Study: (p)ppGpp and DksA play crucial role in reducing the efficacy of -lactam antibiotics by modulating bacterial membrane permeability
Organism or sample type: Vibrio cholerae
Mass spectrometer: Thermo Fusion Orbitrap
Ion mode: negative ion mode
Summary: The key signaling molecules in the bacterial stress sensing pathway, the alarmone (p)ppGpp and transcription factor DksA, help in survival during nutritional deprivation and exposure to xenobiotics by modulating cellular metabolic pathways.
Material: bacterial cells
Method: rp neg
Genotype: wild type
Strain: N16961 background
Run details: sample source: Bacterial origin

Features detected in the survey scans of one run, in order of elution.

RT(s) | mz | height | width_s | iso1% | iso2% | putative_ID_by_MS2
478 | 146.966 | 1.2e6 | 330 | - | - |
479 | 122.025 | 4.2e4 | 98 | - | - |
487 | 485.204 | 1.7e5 | 7 | 26 | - | C24H29N4O7-
487 | 291.007 | 1.2e5 | 67 | - | - |
487 | 192.989 | 4.7e4 | 55 | - | - |
488 | 343.140 | 9.7e4 | 9 | - | - |
488 | 93.008 | 5.7e4 | 158 | - | - |
490 | 137.024 | 4.4e5 | 7 | - | - |
490 | 222.002 | 1.4e5 | 5 | - | - |
490 | 191.946 | 4.4e4 | 325 | - | - |
492 | 231.006 | 5.5e4 | 20 | - | - |
494 | 212.996 | 5.4e4 | 28 | - | - |
494 | 218.986 | 4.4e4 | 18 | - | - |
501 | 241.011 | 5.9e4 | 60 | - | - |
501 | 262.976 | 5.7e4 | 11 | - | - |
503 | 187.098 | 6.1e5 | 7 | 9 | - | C9H15O4-
503 | 247.001 | 1.5e5 | 21 | 6 | 6 |
503 | 228.991 | 1.0e5 | 20 | - | - |
504 | 276.992 | 1.6e5 | 50 | - | - | C6H4F6NaO4-
504 | 245.002 | 7.7e4 | 25 | - | - |
504 | 293.007 | 4.1e4 | 21 | - | - |
504 | 209.004 | 4.0e4 | 34 | - | - |
506 | 224.996 | 3.6e4 | 37 | - | - |
508 | 337.029 | 4.4e4 | 55 | - | - |
510 | 129.976 | 2.2e5 | 304 | - | - |
510 | 273.017 | 4.7e4 | 101 | - | - |
510 | 394.891 | 3.8e4 | 302 | - | - |
511 | 323.014 | 9.8e4 | 57 | - | - |
515 | 308.998 | 2.2e5 | 34 | 7 | - | C7H5F7NaO4-
515 | 279.007 | 8.0e4 | 18 | - | - |
515 | 288.992 | 3.8e4 | 57 | - | - |
517 | 119.947 | 8.9e4 | 140 | - | - |
517 | 230.986 | 7.8e4 | 16 | - | - |
519 | 223.000 | 4.0e4 | 44 | - | - |
520 | 294.982 | 2.2e5 | 11 | 6 | - |
520 | 336.993 | 4.0e4 | 50 | - | - |
522 | 262.992 | 1.0e5 | 23 | - | - |
522 | 368.999 | 5.7e4 | 48 | - | - |
522 | 232.985 | 4.3e4 | 12 | - | - |
524 | 264.992 | 4.9e5 | 11 | 6 | 3 |
524 | 341.004 | 1.7e5 | 43 | 7 | 11 |
526 | 296.998 | 1.9e5 | 11 | - | - |
526 | 201.113 | 1.3e5 | 9 | - | - | C10H17O4-
526 | 355.020 | 9.3e4 | 55 | 10 | - |
526 | 238.995 | 5.7e4 | 21 | - | - |
526 | 351.009 | 4.0e4 | 55 | - | - |
526 | 339.009 | 3.6e4 | 44 | - | - |
527 | 373.010 | 1.6e5 | 44 | 10 | - |
527 | 310.997 | 8.3e4 | 14 | - | - |
527 | 248.997 | 6.0e4 | 14 | - | - |
527 | 327.987 | 3.9e4 | 12 | - | - |
529 | 401.006 | 4.5e4 | 53 | - | - |
531 | 358.995 | 1.7e5 | 36 | 8 | - |
531 | 246.981 | 1.5e5 | 12 | - | - |
531 | 387.026 | 7.0e4 | 44 | - | - |
531 | 312.973 | 4.1e4 | 9 | - | - |
535 | 326.989 | 1.7e5 | 37 | 8 | - |
535 | 268.986 | 4.0e4 | 23 | - | - |
536 | 748.174 | 6.2e5 | 7 | 42 | 9 |
536 | 747.179 | 7.4e4 | 5 | - | - |
536 | 746.179 | 6.5e4 | 5 | - | - |
536 | 281.003 | 4.8e4 | 23 | - | - |
536 | 386.990 | 4.7e4 | 46 | - | - |
536 | 433.012 | 3.7e4 | 50 | - | - |
538 | 310.931 | 6.2e4 | 185 | - | - |
538 | 329.004 | 4.5e4 | 34 | - | - |
540 | 391.001 | 1.8e5 | 37 | - | - |
540 | 253.108 | 6.4e4 | 7 | - | - |
540 | 418.996 | 4.7e4 | 45 | - | - |
540 | 385.010 | 4.2e4 | 59 | - | - |
540 | 284.997 | 3.8e4 | 53 | - | - |
542 | 405.017 | 1.1e5 | 44 | - | - |
542 | 344.979 | 9.3e4 | 14 | - | - |
542 | 437.023 | 6.8e4 | 48 | - | - |
542 | 320.998 | 6.6e4 | 46 | - | - |
542 | 245.002 | 5.8e4 | 12 | - | - |
542 | 306.998 | 5.6e4 | 36 | - | - |
542 | 361.010 | 5.4e4 | 30 | - | - |
542 | 278.987 | 5.1e4 | 20 | - | - |
543 | 251.093 | 1.9e5 | 7 | - | - |
543 | 256.986 | 1.7e5 | 7 | - | - |
543 | 259.001 | 1.1e5 | 11 | - | - |
543 | 280.983 | 5.8e4 | 11 | - | - |
543 | 343.004 | 5.4e4 | 9 | - | - |
543 | 353.004 | 4.8e4 | 59 | - | - |
543 | 356.999 | 4.8e4 | 37 | - | - |
543 | 300.992 | 4.3e4 | 45 | - | - |
543 | 419.032 | 4.1e4 | 45 | - | - |
545 | 423.007 | 1.3e5 | 39 | 10 | - |
545 | 376.985 | 1.1e5 | 30 | - | - |
545 | 305.003 | 6.1e4 | 37 | - | - |
545 | 403.001 | 4.8e4 | 53 | - | - |
545 | 465.018 | 3.7e4 | 53 | - | - |
547 | 282.982 | 1.3e5 | 9 | - | - |
547 | 408.992 | 1.1e5 | 41 | 10 | - |
547 | 455.014 | 9.8e4 | 43 | - | - |
547 | 333.938 | 5.1e4 | 185 | - | - |
547 | 325.009 | 4.5e4 | 29 | - | - |
547 | 451.002 | 4.3e4 | 57 | - | - |
547 | 389.006 | 3.8e4 | 50 | - | - |
547 | 451.039 | 3.8e4 | 45 | - | - |
549 | 440.998 | 1.1e5 | 41 | 10 | - |
549 | 328.988 | 6.9e4 | 11 | - | - |
549 | 469.029 | 6.6e4 | 41 | - | - |
549 | 379.001 | 6.2e4 | 32 | - | - |
549 | 332.998 | 3.8e4 | 66 | - | - |
551 | 314.989 | 2.7e5 | 9 | - | - |
551 | 346.994 | 5.4e4 | 21 | - | - |
551 | 374.990 | 4.7e4 | 34 | - | - |
552 | 274.976 | 1.3e5 | 9 | - | - |
552 | 360.994 | 6.4e4 | 9 | - | - |
552 | 426.982 | 4.9e4 | 39 | - | - |
552 | 483.009 | 4.4e4 | 53 | - | - |
554 | 193.087 | 6.8e5 | 7 | - | - | C11H13O3-
554 | 473.004 | 9.4e4 | 45 | - | - |
554 | 487.020 | 8.2e4 | 45 | - | - |
554 | 370.995 | 5.4e4 | 55 | - | - |
554 | 240.991 | 4.5e4 | 44 | - | - |
554 | 501.035 | 4.4e4 | 43 | - | - |
554 | 382.995 | 4.0e4 | 52 | - | - |
554 | 265.951 | 3.8e4 | 213 | - | - |
556 | 253.145 | 4.6e5 | 7 | - | - |
556 | 251.093 | 2.4e5 | 7 | - | - |
556 | 207.103 | 2.2e5 | 7 | - | - |
556 | 298.993 | 5.2e4 | 14 | - | - |
556 | 318.982 | 4.2e4 | 43 | - | - |
556 | 468.993 | 3.7e4 | 50 | - | - |
558 | 500.999 | 4.6e4 | 55 | - | - |
558 | 515.014 | 3.8e4 | 55 | - | - |
558 | 417.017 | 3.8e4 | 53 | - | - |
559 | 505.010 | 1.0e5 | 39 | 13 | - |
559 | 519.026 | 6.5e4 | 41 | - | - |
559 | 338.989 | 6.3e4 | 43 | - | - |
559 | 324.989 | 4.6e4 | 30 | - | - |
561 | 322.994 | 7.7e4 | 43 | - | - |
561 | 343.000 | 6.2e4 | 27 | - | - |
561 | 435.007 | 4.9e4 | 50 | - | - |
561 | 394.976 | 4.8e4 | 12 | - | - |
561 | 350.989 | 4.4e4 | 57 | - | - |
561 | 449.023 | 3.6e4 | 48 | - | - |
563 | 480.310 | 9.1e4 | 20 | 26 | - |
563 | 537.017 | 7.6e4 | 46 | - | - |
563 | 490.995 | 7.1e4 | 46 | - | - |
563 | 355.000 | 7.0e4 | 34 | - | - |
563 | 458.989 | 6.5e4 | 37 | - | - |
563 | 396.991 | 5.4e4 | 29 | - | - |
563 | 337.009 | 4.6e4 | 37 | - | - |
563 | 533.005 | 4.1e4 | 59 | - | - |
563 | 334.993 | 3.9e4 | 52 | - | - |
567 | 420.251 | 8.7e6 | 7 | - | - | C22H34N3O5-
570 | 420.992 | 4.0e4 | 48 | - | - |
570 | 375.006 | 3.8e4 | 34 | - | - |
572 | 293.176 | 2.0e6 | 5 | 18 | - |
572 | 361.163 | 2.2e5 | 5 | - | - |
572 | 452.998 | 5.3e4 | 48 | - | - |
572 | 583.039 | 5.0e4 | 43 | - | - |
572 | 551.032 | 4.8e4 | 45 | - | - |
572 | 392.997 | 4.7e4 | 27 | - | - |
572 | 388.986 | 4.4e4 | 50 | - | - |
572 | 447.007 | 3.7e4 | 48 | - | - |
572 | 415.001 | 3.6e4 | 50 | - | - |
574 | 587.014 | 8.5e4 | 36 | - | - |
574 | 555.007 | 8.4e4 | 39 | - | - |
574 | 523.001 | 8.1e4 | 45 | - | - |
574 | 569.023 | 6.9e4 | 43 | - | - |
574 | 485.004 | 5.2e4 | 50 | - | - |
574 | 467.014 | 4.9e4 | 52 | - | - |
574 | 437.003 | 4.3e4 | 39 | - | - |
574 | 565.011 | 4.2e4 | 46 | - | - |
574 | 583.002 | 3.9e4 | 48 | - | - |
576 | 447.134 | 4.7e5 | 5 | - | - |
576 | 180.973 | 1.4e5 | 300 | - | - |
576 | 372.990 | 8.0e4 | 23 | - | - |
576 | 360.990 | 7.0e4 | 14 | - | - |
576 | 572.998 | 6.1e4 | 39 | - | - |
576 | 517.010 | 5.0e4 | 46 | - | - |
576 | 633.036 | 4.5e4 | 39 | - | - |
576 | 535.001 | 4.3e4 | 50 | - | - |
576 | 356.979 | 4.2e4 | 43 | - | - |
576 | 352.984 | 3.8e4 | 36 | - | - |
576 | 419.012 | 3.7e4 | 32 | - | - |
577 | 601.029 | 6.5e4 | 41 | - | - |
577 | 637.010 | 6.4e4 | 37 | - | - |
577 | 540.992 | 5.6e4 | 41 | - | - |
577 | 651.026 | 5.4e4 | 32 | - | - |
577 | 470.989 | 4.2e4 | 41 | - | - |
577 | 416.997 | 4.2e4 | 34 | - | - |
577 | 499.020 | 4.0e4 | 50 | - | - |
577 | 432.992 | 3.8e4 | 48 | - | - |
577 | 615.008 | 3.8e4 | 43 | - | - |
579 | 285.126 | 2.3e5 | 5 | - | - |
579 | 323.259 | 1.2e5 | 12 | 20 | - | C20H35O3-
579 | 384.936 | 8.8e4 | 126 | - | - |
579 | 340.984 | 6.4e4 | 29 | - | - |
579 | 464.998 | 3.8e4 | 50 | - | - |
579 | 597.018 | 3.7e4 | 54 | - | - |
581 | 194.082 | 8.8e5 | 5 | - | - | C10H12NO3-
581 | 605.004 | 7.0e4 | 32 | - | - |
581 | 549.017 | 4.6e4 | 43 | - | - |
581 | 547.001 | 4.2e4 | 37 | - | - |
581 | 529.011 | 3.9e4 | 41 | - | - |
581 | 508.986 | 3.8e4 | 46 | - | - |
583 | 146.966 | 2.8e5 | 48 | - | - |
583 | 619.020 | 7.6e4 | 36 | - | - |
583 | 567.007 | 4.8e4 | 36 | - | - |
583 | 581.023 | 4.7e4 | 48 | - | - |
583 | 590.989 | 4.0e4 | 36 | - | - |
583 | 482.989 | 3.7e4 | 45 | - | - |
584 | 291.160 | 1.6e5 | 5 | - | - | C17H23O4-
584 | 238.932 | 6.9e4 | 126 | - | - |
586 | 622.995 | 4.1e4 | 34 | - | - |
586 | 410.987 | 3.7e4 | 25 | - | - |
588 | 248.961 | 2.5e5 | 121 | - | - |
588 | 306.919 | 6.4e4 | 125 | - | - |
588 | 452.923 | 6.2e4 | 121 | - | - |
588 | 599.014 | 4.9e4 | 39 | - | - |
588 | 669.017 | 4.5e4 | 36 | - | - |
588 | 617.004 | 4.4e4 | 36 | - | - |
588 | 502.995 | 4.2e4 | 46 | - | - |
588 | 487.000 | 3.8e4 | 36 | - | - |
588 | 579.008 | 3.6e4 | 45 | - | - |
590 | 316.948 | 1.6e5 | 123 | - | - |
590 | 353.216 | 6.1e4 | 27 | - | - |
590 | 584.998 | 4.5e4 | 36 | - | - |
590 | 390.981 | 4.5e4 | 25 | - | - |
590 | 655.001 | 4.1e4 | 37 | - | - |
592 | 454.994 | 4.2e4 | 34 | - | - |
593 | 294.954 | 4.5e4 | 103 | - | - |
595 | 362.941 | 4.0e4 | 126 | - | - |
597 | 468.237 | 1.9e5 | 5 | - | - |
599 | 215.165 | 1.9e5 | 5 | - | - | C12H23O3-
599 | 102.957 | 1.3e5 | 231 | - | - |
601 | 719.488 | 7.4e4 | 55 | 42 | - | PG 32:1, C38H73O10P [M-H]-
601 | 378.919 | 5.3e4 | 183 | - | - |
602 | 233.155 | 4.0e5 | 7 | - | - |
602 | 226.966 | 7.3e4 | 112 | 13 | 17 |
604 | 295.137 | 7.0e4 | 16 | 15 | - |
606 | 283.137 | 1.3e5 | 9 | - | - | C15H23O3S-
606 | 645.450 | 4.6e4 | 53 | 49 | - |
606 | 422.232 | 4.0e4 | 11 | - | - |
608 | 313.239 | 8.0e4 | 9 | - | - |
608 | 293.180 | 6.9e4 | 11 | - | - | C14H29O4S-
608 | 714.508 | 6.4e4 | 53 | - | - | PE 34:2, C39H74NO8P [M-H]-
609 | 242.944 | 1.1e5 | 231 | - | - |
609 | 773.534 | 8.2e4 | 50 | - | - | PG 36:2, C42H79O10P [M-H]-
609 | 104.954 | 4.4e4 | 194 | - | - |
611 | 649.553 | 3.1e5 | 36 | 47 | 10 | C39H73N2O5-
611 | 241.181 | 1.1e5 | 5 | - | - |
611 | 157.012 | 4.2e4 | 82 | - | - |
617 | 469.110 | 6.6e4 | 7 | - | - |
618 | 265.148 | 2.8e7 | 7 | 13 | 4 |
618 | 333.135 | 7.9e5 | 9 | 13 | 4 |
618 | 307.159 | 2.0e5 | 9 | 14 | 81 |
618 | 350.126 | 1.8e5 | 9 | 12 | - |
618 | 401.123 | 1.7e5 | 9 | 14 | - |
618 | 323.107 | 7.9e4 | 9 | 16 | 33 |
618 | 553.285 | 7.9e4 | 7 | - | - |
620 | 351.291 | 5.9e4 | 9 | - | - | C22H39O3-
620 | 265.201 | 4.0e4 | 9 | - | - |
624 | 250.145 | 2.4e5 | 9 | - | - |
624 | 424.247 | 2.4e5 | 7 | - | - |
624 | 299.259 | 7.8e4 | 9 | - | - |
625 | 297.153 | 1.4e7 | 11 | 17 | 4 | C16H25O3S-
625 | 365.140 | 4.8e5 | 11 | 18 | 4 | C17H26NaO5S-
625 | 433.128 | 1.2e5 | 11 | 23 | - |
625 | 382.131 | 6.2e4 | 11 | 15 | - |
625 | 501.115 | 5.0e4 | 11 | 21 | - |
625 | 355.112 | 4.4e4 | 11 | 21 | 35 |
627 | 276.161 | 5.2e5 | 5 | - | - |
627 | 511.304 | 1.2e5 | 11 | 30 | - | LPG 18:0, C24H49O9P [M-H]-
627 | 647.537 | 3.6e4 | 18 | 43 | - |
629 | 243.197 | 7.6e4 | 5 | - | - |
631 | 267.197 | 9.8e4 | 5 | - | - |
631 | 813.490 | 6.0e4 | 20 | - | - |
631 | 702.472 | 5.8e4 | 12 | 35 | - |
631 | 455.242 | 3.7e4 | 7 | - | - |
633 | 450.263 | 3.0e6 | 7 | 23 | - | LPE 16:1, C21H42NO7P [M-H]-
633 | 518.250 | 2.6e5 | 7 | - | - |
633 | 297.244 | 6.8e4 | 5 | - | - |
633 | 721.503 | 5.9e4 | 46 | 40 | 12 | PG 32:0, C38H75O10P [M-H]-
634 | 745.503 | 1.0e6 | 25 | 45 | - | PG 34:2, C40H75O10P [M-H]-
634 | 377.162 | 1.4e5 | 9 | - | - |
634 | 473.283 | 9.9e4 | 14 | 32 | - |
634 | 784.511 | 9.3e4 | 18 | 49 | - |
634 | 774.538 | 3.7e4 | 48 | - | - |
636 | 309.174 | 4.0e6 | 9 | 15 | - |
638 | 321.174 | 6.8e4 | 7 | - | - | C15H29O5S-
638 | 279.164 | 5.2e4 | 11 | - | - |
640 | 269.212 | 1.2e6 | 7 | 17 | - |
640 | 323.169 | 1.5e5 | 21 | 20 | - | C18H27O3S-
640 | 762.439 | 5.9e4 | 9 | 37 | - |
641 | 481.257 | 6.6e5 | 9 | 21 | - | LPG 16:1, C22H43O9P [M-H]-
641 | 396.146 | 4.7e4 | 14 | 17 | - |
641 | 311.234 | 4.0e4 | 18 | 21 | - |
641 | 369.127 | 3.7e4 | 16 | 19 | 35 |
643 | 311.169 | 2.6e7 | 12 | 19 | 4 | C17H27O3S-
643 | 275.169 | 8.8e5 | 11 | 13 | 4 | C14H27O3S-
643 | 379.156 | 5.7e5 | 14 | 18 | 4 | C18H28NaO5S-
643 | 447.144 | 8.9e4 | 16 | 16 | - |
643 | 645.327 | 3.8e4 | 11 | 33 | - |
645 | 353.200 | 1.5e6 | 7 | 16 | 4 |
645 | 311.238 | 4.1e4 | 9 | 21 | - |
649 | 998.654 | 6.7e4 | 11 | 52 | - |
650 | 397.227 | 8.3e5 | 9 | 18 | 4 |
650 | 421.227 | 1.4e5 | 9 | 19 | - |
650 | 822.452 | 5.2e4 | 14 | 43 | - |
652 | 686.477 | 3.3e6 | 14 | 42 | 9 |
652 | 481.257 | 7.7e5 | 9 | 25 | 4 | LPG 16:1, C22H43O9P [M-H]-
652 | 754.464 | 2.2e5 | 14 | 41 | 11 |
656 | 716.524 | 1.1e6 | 37 | 42 | 10 | PE 34:1, C39H76NO8P [M-H]-
656 | 441.253 | 3.2e5 | 9 | 22 | - |
656 | 742.540 | 1.2e5 | 20 | 45 | - |
656 | 728.524 | 4.7e4 | 18 | 54 | - |
656 | 464.278 | 3.8e4 | 9 | - | - |
657 | 717.471 | 5.5e5 | 39 | 41 | 8 | PG 32:2, C38H71O10P [M-H]-
657 | 691.456 | 1.3e5 | 39 | 40 | 10 | PG 30:1, C36H69O10P [M-H]-
657 | 485.279 | 1.2e5 | 9 | 26 | - |
659 | 361.167 | 1.2e5 | 7 | - | - | C15H30NaO6S-
661 | 293.179 | 6.6e6 | 9 | 14 | 4 |
661 | 337.184 | 1.1e5 | 23 | 17 | - |
661 | 529.305 | 4.3e4 | 9 | - | - |
663 | 335.190 | 4.5e4 | 7 | - | - |
664 | 452.278 | 4.1e6 | 7 | 23 | 3 |
664 | 520.266 | 2.1e5 | 7 | 23 | - |
664 | 778.470 | 1.2e5 | 7 | 48 | - |
664 | 271.228 | 9.8e4 | 7 | - | - |
666 | 325.184 | 2.4e7 | 16 | 21 | 4 | C18H29O3S-
668 | 393.172 | 5.4e5 | 18 | 20 | 4 |
668 | 461.159 | 8.8e4 | 19 | 20 | - |
668 | 383.143 | 4.1e4 | 16 | 22 | 28 |
668 | 410.162 | 3.7e4 | 18 | - | - |
672 | 804.486 | 7.2e4 | 5 | - | - |
673 | 478.294 | 3.6e6 | 7 | 25 | 4 | LPE 18:1, C23H46NO7P [M-H]-
673 | 546.281 | 2.4e5 | 7 | 26 | - |
673 | 614.269 | 5.4e4 | 5 | - | - |
675 | 690.508 | 4.7e5 | 28 | 38 | 8 | PE 32:0, C37H74NO8P [M-H]-
675 | 671.466 | 1.6e5 | 46 | 44 | 9 | PA 34:2, C37H69O8P [M-H]-
675 | 297.244 | 1.1e5 | 7 | - | - |
675 | 758.496 | 4.1e4 | 19 | 29 | - |
677 | 686.477 | 1.2e6 | 21 | 41 | - |
677 | 658.446 | 2.4e5 | 11 | 39 | 7 | PE 30:2, C35H66NO8P [M-H]-
677 | 271.228 | 1.4e5 | 5 | - | - | C16H31O3-
677 | 754.464 | 9.3e4 | 21 | 52 | - |
677 | 676.456 | 6.0e4 | 11 | 35 | - |
679 | 595.506 | 4.0e4 | 11 | 36 | - |
682 | 623.537 | 4.5e5 | 14 | 39 | 9 | C37H71N2O5-
682 | 409.236 | 5.5e4 | 7 | - | - |
682 | 691.525 | 4.9e4 | 12 | 56 | - |
682 | 226.995 | 4.7e4 | 107 | - | - |
684 | 337.206 | 6.1e5 | 9 | 17 | - |
686 | 483.273 | 2.3e6 | 9 | 25 | 4 | LPG 16:0, C22H45O9P [M-H]-
686 | 551.260 | 1.1e5 | 9 | 26 | - |
688 | 351.290 | 3.8e5 | 9 | 25 | - | C22H39O3-
689 | 339.200 | 1.5e7 | 18 | 21 | 4 |
689 | 492.310 | 1.1e5 | 5 | - | - |
691 | 407.187 | 4.4e5 | 20 | 20 | 4 |
693 | 747.519 | 2.4e5 | 45 | 43 | 12 | PG 34:1, C40H77O10P [M-H]-
693 | 475.175 | 9.7e4 | 20 | 26 | - |
693 | 702.508 | 7.5e4 | 32 | 38 | 11 |
693 | 659.466 | 6.8e4 | 71 | 37 | - |
695 | 116.928 | 3.2e5 | 71 | - | - |
695 | 469.158 | 5.7e4 | 20 | 21 | - |
695 | 303.200 | 5.5e4 | 15 | 17 | - |
695 | 397.159 | 4.7e4 | 20 | 20 | 39 |
695 | 424.178 | 4.5e4 | 20 | 21 | - |
696 | 381.232 | 2.5e5 | 11 | 16 | - |
698 | 574.423 | 4.7e4 | 9 | 34 | - |
700 | 509.289 | 1.3e6 | 9 | 26 | 4 |
700 | 130.944 | 3.4e5 | 57 | - | - |
700 | 100.933 | 3.0e5 | 55 | - | - |
700 | 621.521 | 5.3e4 | 20 | 40 | - |
700 | 68.996 | 4.0e4 | 110 | - | - |
702 | 115.921 | 5.3e5 | 55 | - | - |
702 | 158.978 | 2.0e5 | 71 | - | - |
702 | 132.923 | 9.5e4 | 55 | - | - |
702 | 577.276 | 6.5e4 | 9 | 23 | - |
702 | 321.220 | 6.3e4 | 7 | - | - |
702 | 116.921 | 6.2e4 | 53 | - | - |
702 | 353.216 | 4.4e4 | 50 | - | - |
702 | 194.989 | 4.2e4 | 105 | - | - |
702 | 131.944 | 4.1e4 | 53 | - | - |
702 | 176.998 | 4.1e4 | 141 | - | - |
702 | 117.928 | 4.0e4 | 57 | - | - |
703 | 645.450 | 1.1e5 | 30 | 37 | - | PA 32:1, C35H67O8P [M-H]-
703 | 226.966 | 8.3e4 | 62 | 14 | 14 |
703 | 632.430 | 7.3e4 | 13 | 39 | - | PE 28:1, C33H64NO8P [M-H]-
703 | 744.556 | 4.3e4 | 39 | - | - |
703 | 130.992 | 3.6e4 | 139 | - | - |
705 | 425.258 | 8.8e4 | 11 | 17 | - |
707 | 174.956 | 1.4e6 | 43 | 3 | 1 |
707 | 242.944 | 4.0e5 | 41 | 5 | - |
707 | 144.923 | 6.4e4 | 52 | - | - |
707 | 110.976 | 6.2e4 | 101 | - | - |
707 | 288.937 | 5.9e4 | 27 | 11 | - |
709 | 310.931 | 1.7e5 | 41 | 7 | - |
709 | 304.914 | 1.7e5 | 25 | 6 | - |
709 | 372.902 | 9.7e4 | 27 | 8 | - |
709 | 146.961 | 7.6e4 | 41 | - | - |
709 | 649.553 | 6.7e4 | 14 | 35 | - |
709 | 232.915 | 6.1e4 | 34 | - | - |
